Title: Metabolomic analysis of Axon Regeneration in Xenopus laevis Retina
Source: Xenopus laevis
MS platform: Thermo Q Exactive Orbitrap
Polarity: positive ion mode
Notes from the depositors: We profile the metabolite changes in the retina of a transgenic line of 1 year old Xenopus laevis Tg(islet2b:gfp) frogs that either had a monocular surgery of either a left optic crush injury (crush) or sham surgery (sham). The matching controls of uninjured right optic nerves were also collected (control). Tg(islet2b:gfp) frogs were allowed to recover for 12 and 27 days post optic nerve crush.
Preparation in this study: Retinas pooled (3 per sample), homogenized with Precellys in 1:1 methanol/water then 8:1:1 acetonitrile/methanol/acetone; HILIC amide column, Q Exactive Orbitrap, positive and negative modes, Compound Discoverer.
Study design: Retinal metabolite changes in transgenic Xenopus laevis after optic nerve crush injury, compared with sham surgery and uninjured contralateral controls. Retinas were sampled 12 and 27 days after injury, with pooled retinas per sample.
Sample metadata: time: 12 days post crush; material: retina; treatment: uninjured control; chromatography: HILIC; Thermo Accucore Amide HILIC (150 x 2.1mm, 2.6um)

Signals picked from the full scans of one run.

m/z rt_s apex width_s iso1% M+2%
852.5513 183 1.5e6 4 59 -
854.5674 183 1.4e6 4 53 -
856.5841 183 6.2e5 3 42 -
908.6139 183 5.3e5 5 57 -
72.0813 183 5.0e5 121 - -
94.0654 183 4.3e5 43 - -
828.5513 183 2.2e5 6 - -
98.0433 183 1.5e5 53 - -
826.5357 183 1.4e5 5 - -
124.0868 184 8.2e5 19 - -
166.0720 184 7.9e5 15 - -
236.1500 184 3.1e5 28 - -
287.3129 184 1.6e5 20 - -
228.2316 185 7.4e5 27 - -
230.2473 185 3.4e5 28 - -
402.3566 185 2.0e5 16 - -
89.6176 186 5.3e5 4 - -
830.5674 186 4.5e5 6 - -
790.5719 186 1.7e5 4 - -
284.3240 187 3.9e5 16 - -
244.2629 187 1.5e5 23 - -
781.5553 188 1.1e6 6 - -
786.5989 190 8.1e5 4 41 -
756.5520 190 5.1e5 5 49 -
784.5835 190 4.7e5 5 46 -
754.5361 190 3.0e5 6 - -
250.1040 190 2.4e5 9 - -
69.0453 191 5.5e5 14 - -
906.5983 192 7.2e5 13 52 -
83.0564 192 2.8e5 10 - -
83.0532 193 1.4e5 21 - -
273.1882 194 2.7e5 12 - -
97.6175 194 2.4e5 13 - -
734.5681 196 1.2e6 6 - -
89.3935 197 1.6e5 5 - -
272.1848 199 1.7e6 13 - -
782.5689 199 1.1e6 8 56 -
852.5514 199 9.8e5 12 57 -
854.5679 199 8.7e5 12 60 -
778.5362 199 7.9e5 9 45 -
186.1485 199 6.2e5 15 - -
89.6176 199 6.0e5 9 - -
830.5677 199 5.7e5 12 49 -
908.6148 199 4.1e5 12 68 17
792.5885 199 3.7e5 9 55 28
346.2214 199 3.4e5 23 29 -
818.6038 199 3.2e5 9 52 -
188.1641 199 3.1e5 12 - -
92.7321 199 2.9e5 9 - -
89.7291 199 2.8e5 9 - -
828.5520 199 2.8e5 12 55 -
89.6168 199 2.1e5 9 - -
554.2863 199 1.9e5 8 - -
826.5357 199 1.8e5 10 64 -
764.5572 199 1.6e5 6 66 -
818.5678 199 1.5e5 12 - -
92.8435 199 1.4e5 7 - -
802.5359 199 1.4e5 8 50 -
730.5363 200 1.3e6 15 40 -
786.5993 200 4.8e5 16 58 -
756.5523 200 3.3e5 6 45 -
754.5362 200 2.0e5 14 32 -
790.5724 200 1.9e5 9 49 -
472.3408 203 1.7e5 4 - -
502.2914 204 1.5e6 5 28 -
426.3565 205 3.5e5 4 - -
133.0758 206 6.4e5 7 - -
180.0586 206 5.9e5 6 - -
460.2681 206 4.7e5 5 23 -
378.1970 206 3.6e5 44 - -
199.0008 206 3.1e5 8 - -
432.2370 206 2.9e5 5 - -
718.5729 206 2.3e5 16 60 -
610.3700 206 1.6e5 8 - -
173.1070 206 1.5e5 6 - -
214.1812 206 1.4e5 9 - -
339.2001 206 1.4e5 15 - -
205.0789 207 1.3e6 6 12 -
746.6040 207 6.7e5 16 47 -
81.3938 207 2.9e5 14 - -
704.5209 207 2.5e5 17 - -
84.5083 207 2.5e5 16 - -
788.6153 207 1.9e5 20 - -
520.3314 207 1.6e5 8 - -
706.5366 208 4.2e5 15 36 -
734.5694 209 1.1e6 16 50 12
80.0499 209 3.3e5 46 - -
200.1656 209 3.3e5 18 - -
278.0664 209 3.0e5 8 26 -
746.5683 209 1.6e5 19 - -
570.3543 213 8.9e5 4 - -
184.0729 213 3.1e5 3 - -
146.1172 215 5.4e5 5 - -
282.3148 215 2.3e5 5 - -
136.1118 215 1.6e5 107 - -
908.5411 215 1.6e5 19 - -
502.2914 216 1.5e6 19 - -
880.5100 216 1.1e6 20 55 -
105.0425 216 1.1e6 18 - -
210.1483 216 6.7e5 13 12 -
